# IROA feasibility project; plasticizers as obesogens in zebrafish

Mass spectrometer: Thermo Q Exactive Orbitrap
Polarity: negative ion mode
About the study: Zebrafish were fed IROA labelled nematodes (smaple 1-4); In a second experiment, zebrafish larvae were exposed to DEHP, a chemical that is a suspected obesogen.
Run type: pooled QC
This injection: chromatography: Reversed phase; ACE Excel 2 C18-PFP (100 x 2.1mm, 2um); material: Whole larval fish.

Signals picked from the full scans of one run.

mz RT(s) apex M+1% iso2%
420.036 39 3.8e4 - -
778.125 39 3.5e4 134 -
663.056 39 3.4e4 - -
726.615 39 3.3e4 - -
786.614 39 3.3e4 - -
760.608 39 3.3e4 - -
525.067 39 3.1e4 - -
454.999 39 3.0e4 - -
908.165 39 2.9e4 - -
785.068 39 2.9e4 - -
128.960 39 2.6e4 - -
456.078 39 2.6e4 - -
576.077 39 1.6e4 - -
564.133 40 1.2e5 - -
685.139 40 9.3e4 - -
353.048 40 8.8e4 - -
736.146 40 8.0e4 - -
737.151 40 6.3e4 - -
294.026 40 6.0e4 - -
125.007 40 5.0e4 - -
168.996 40 5.0e4 - -
698.094 40 3.3e4 - -
577.084 40 3.0e4 - -
279.067 40 2.9e4 - -
675.104 40 2.9e4 - -
658.625 40 2.4e4 - -
579.098 40 9.3e4 - -
352.048 40 6.4e4 - -
227.054 40 5.7e4 - -
184.007 40 5.1e4 - -
293.012 40 4.0e4 - -
458.093 40 4.0e4 - -
478.009 40 3.4e4 - -
840.177 40 3.3e4 - -
248.020 40 3.2e4 - -
615.142 40 2.9e4 - -
434.994 40 2.9e4 - -
353.990 40 2.5e4 - -
94.012 40 2.5e4 - -
395.023 40 1.5e4 - -
479.009 40 7.4e4 - -
406.076 40 6.7e4 - -
405.060 40 6.3e4 - -
212.084 40 5.1e4 - -
88.966 40 3.8e4 - -
403.047 40 3.4e4 - -
407.077 40 8.2e4 - -
242.013 40 7.4e4 - -
186.995 40 5.6e4 - -
362.117 40 4.3e4 - -
310.102 40 4.1e4 - -
178.034 40 3.9e4 - -
414.131 40 2.9e4 - -
220.091 40 1.1e5 - -
154.982 40 1.0e5 - -
172.026 40 1.0e5 - -
206.075 40 1.0e5 - -
485.021 40 7.5e4 - -
155.028 40 7.2e4 - -
272.105 40 6.7e4 - -
93.995 40 5.5e4 - -
324.120 40 5.1e4 - -
258.090 40 4.7e4 - -
376.133 40 4.4e4 - -
484.019 40 3.9e4 - -
126.021 40 3.7e4 - -
224.039 40 3.3e4 - -
230.048 40 2.9e4 - -
503.095 40 2.7e4 - -
156.049 41 1.4e5 - -
256.982 41 1.4e5 - -
120.012 41 1.3e5 - -
185.094 41 1.3e5 - -
190.009 41 1.3e5 - -
297.037 41 1.3e5 - -
242.024 41 1.2e5 - -
363.025 41 1.2e5 - -
382.005 41 1.0e5 - -
415.039 41 9.4e4 - -
230.092 41 9.1e4 - -
347.051 41 8.8e4 - -
399.064 41 7.5e4 - -
375.998 41 5.8e4 - -
398.064 41 5.4e4 - -
467.052 41 5.4e4 - -
349.050 41 5.3e4 - -
208.062 41 5.0e4 - -
244.018 41 4.7e4 - -
206.996 41 4.6e4 - -
274.971 41 4.5e4 - -
451.079 41 4.3e4 - -
401.065 41 4.2e4 - -
192.005 41 3.8e4 - -
289.007 41 2.6e4 - -
128.968 41 1.4e5 - -
140.994 41 1.2e5 - -
240.007 41 1.2e5 - -
182.978 41 1.1e5 - -
85.982 41 1.1e5 - -
103.973 41 9.5e4 - -
